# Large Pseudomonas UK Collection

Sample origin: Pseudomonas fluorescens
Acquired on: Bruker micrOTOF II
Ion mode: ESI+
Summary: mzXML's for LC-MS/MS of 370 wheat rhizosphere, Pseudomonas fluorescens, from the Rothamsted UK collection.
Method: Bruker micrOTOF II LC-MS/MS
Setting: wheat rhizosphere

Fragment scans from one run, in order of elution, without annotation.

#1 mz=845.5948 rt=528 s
[673.4783,100]; [279.0826,85]; [842.6697,69]; [785.6147,66]; [843.6743,57]; [733.5036,56]; [297.0972,42]; [561.3505,37]; [734.5132,36]; [674.4838,34]; [786.6160,28]; [621.3807,27]; [261.0731,22]; [735.5110,19]; [449.2158,19]; [305.1653,15]; [731.5468,13]; [562.3507,13]; [207.0939,12]; [280.0883,12]; [841.6415,12]; [730.5350,11]

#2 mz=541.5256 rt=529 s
[278.2800,100]; [276.2644,49]; [279.2852,13]; [277.2686,9]; [539.3436,8]; [264.2626,5]

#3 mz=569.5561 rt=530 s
[304.2977,100]; [278.2798,62]; [276.2649,39]; [305.2981,29]; [279.2867,10]; [277.2680,10]; [306.3106,7]; [567.2954,5]; [567.5686,4]; [292.2935,4]

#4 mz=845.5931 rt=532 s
[842.6595,100]; [279.0816,98]; [785.6038,82]; [843.6585,77]; [673.4717,76]; [297.0911,59]; [733.4962,50]; [561.3438,41]; [786.6109,36]; [730.5365,29]; [674.4709,29]; [734.5105,24]; [621.3676,23]; [562.3449,21]; [735.5145,19]; [842.0878,19]; [731.5319,18]; [622.3749,17]; [675.4763,17]; [261.0640,16]; [449.2076,15]; [317.1686,15]

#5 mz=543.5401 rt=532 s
[278.2776,100]; [276.2640,35]; [279.2821,19]; [277.2654,10]; [264.2630,5]

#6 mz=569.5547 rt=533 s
[304.2932,100]; [278.2774,65]; [276.2608,39]; [305.2953,20]; [279.2827,12]; [306.3011,7]; [292.2946,6]; [567.2961,5]; [567.8580,5]; [567.5516,5]; [280.2843,4]; [277.2633,4]; [264.2598,3]

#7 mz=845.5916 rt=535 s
[279.0807,100]; [785.6159,96]; [673.4854,67]; [561.3483,59]; [297.0961,52]; [842.6703,49]; [733.5041,48]; [207.0953,48]; [843.6690,38]; [674.4925,35]; [786.6154,33]; [842.8955,28]; [734.5087,27]; [261.0746,26]; [842.0868,25]; [841.6000,21]; [280.0880,19]; [449.2213,17]; [562.3491,17]

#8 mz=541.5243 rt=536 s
[278.2809,100]; [276.2647,61]; [279.2856,20]; [277.2693,14]; [539.3537,9]; [539.8541,5]; [539.5394,4]

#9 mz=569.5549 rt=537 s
[304.2983,100]; [278.2822,68]; [276.2642,47]; [305.2999,22]; [279.2852,16]; [277.2650,15]; [306.3113,15]; [567.3202,7]; [567.5771,4]; [569.5623,4]

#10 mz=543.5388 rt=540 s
[278.2855,100]; [276.2702,36]; [279.2919,23]; [277.2738,7]; [541.3854,5]; [266.2878,5]; [541.5618,5]; [280.2843,4]

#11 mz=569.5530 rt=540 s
[304.3029,100]; [278.2837,55]; [276.2686,30]; [305.3048,25]; [306.3149,10]; [277.2722,9]; [279.2908,9]; [567.5596,3]; [566.5674,3]

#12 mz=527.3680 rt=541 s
[264.2686,100]; [266.2842,52]; [525.3099,31]; [265.2733,11]; [267.2890,7]; [292.2996,7]

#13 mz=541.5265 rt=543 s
[278.2811,100]; [276.2654,40]; [279.2842,16]; [277.2675,9]; [539.3339,6]; [250.2480,5]; [539.5265,5]; [539.8521,4]

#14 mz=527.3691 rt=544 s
[264.2634,100]; [266.2808,60]; [525.2997,20]; [265.2657,15]; [267.2865,5]

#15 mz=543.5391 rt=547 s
[278.2756,100]; [276.2599,31]; [279.2788,18]; [277.2635,5]; [304.2933,3]

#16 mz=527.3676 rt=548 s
[264.2586,100]; [266.2747,49]; [525.2902,21]; [265.2656,20]; [267.2767,7]; [292.2891,5]

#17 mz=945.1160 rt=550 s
[941.6956,100]; [941.9904,100]

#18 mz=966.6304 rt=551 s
[311.2962,100]; [922.6313,92]

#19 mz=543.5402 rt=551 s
[278.2765,100]; [276.2611,44]; [279.2802,18]; [277.2626,5]; [266.2774,5]; [541.5474,5]; [541.3679,4]; [280.2822,3]

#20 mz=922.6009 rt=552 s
[311.2864,100]; [283.2505,74]

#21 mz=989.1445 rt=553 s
[988.6812,100]; [989.1839,100]; [988.1663,4]

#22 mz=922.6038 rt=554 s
[311.2650,100]; [283.2340,45]

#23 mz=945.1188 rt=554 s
[941.5970,100]; [942.2574,68]; [941.9361,67]; [311.2695,60]; [942.6149,48]; [943.5825,45]

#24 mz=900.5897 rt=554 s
[311.2668,100]; [897.5836,84]; [898.5716,68]; [283.2414,62]; [898.2218,46]

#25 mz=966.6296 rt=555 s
[311.2657,100]; [283.2396,89]

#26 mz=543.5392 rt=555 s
[278.2600,100]; [276.2421,28]; [279.2635,20]; [277.2488,8]; [264.2472,4]; [541.5123,4]; [541.3364,4]; [280.2671,3]; [437.2061,3]

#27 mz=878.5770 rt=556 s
[311.2715,100]; [876.8565,95]; [283.2343,43]

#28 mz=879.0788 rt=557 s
[877.5110,100]; [877.1708,75]; [876.8437,36]; [311.2597,36]; [283.2318,28]

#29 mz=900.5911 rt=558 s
[897.5294,100]; [283.2330,60]; [862.1485,56]; [311.2597,51]; [898.5553,50]

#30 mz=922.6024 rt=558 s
[311.2581,100]; [920.8511,86]
